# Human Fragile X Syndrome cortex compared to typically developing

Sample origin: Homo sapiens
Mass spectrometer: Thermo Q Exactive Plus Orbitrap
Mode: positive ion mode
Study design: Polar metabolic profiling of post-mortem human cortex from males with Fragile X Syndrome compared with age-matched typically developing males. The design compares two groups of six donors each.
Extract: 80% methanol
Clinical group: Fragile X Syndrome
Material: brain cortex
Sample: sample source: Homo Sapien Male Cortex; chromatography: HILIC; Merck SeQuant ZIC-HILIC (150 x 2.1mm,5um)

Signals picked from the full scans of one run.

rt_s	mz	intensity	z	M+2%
117	121.101	3.3e5	-	-
117	115.076	2.9e5	-	-
117	101.060	2.9e5	-	-
117	179.107	2.4e5	-	-
117	183.102	2.3e5	-	-
117	432.280	2.2e5	-	-
117	155.107	2.1e5	-	-
117	139.075	1.8e5	-	-
117	274.274	1.8e5	-	-
117	202.090	1.6e5	-	-
117	209.154	1.6e5	-	-
117	105.070	1.5e5	-	-
117	81.070	1.4e5	-	-
117	516.144	1.3e5	-	-
117	229.143	1.1e5	-	-
117	131.070	9.9e4	-	-
117	330.227	9.3e4	-	-
117	339.137	9.0e4	-	-
117	284.207	8.3e4	-	-
117	423.288	8.1e4	-	-
117	304.248	7.3e4	-	-
118	180.175	5.9e5	-	-
118	343.295	4.8e5	1	-
118	267.180	4.5e5	-	-
118	208.170	4.5e5	-	-
118	257.222	4.5e5	-	-
118	163.148	2.6e5	-	-
118	174.058	2.5e5	-	-
118	240.232	2.0e5	-	-
118	165.091	1.8e5	-	-
118	181.122	1.7e5	-	-
118	181.159	1.7e5	-	-
118	93.070	1.5e5	-	-
118	376.190	1.3e5	-	-
118	227.164	1.2e5	-	-
118	272.095	1.2e5	-	-
118	213.149	1.0e5	-	-
118	193.144	9.9e4	-	-
118	559.345	9.9e4	-	-
118	215.128	9.0e4	-	-
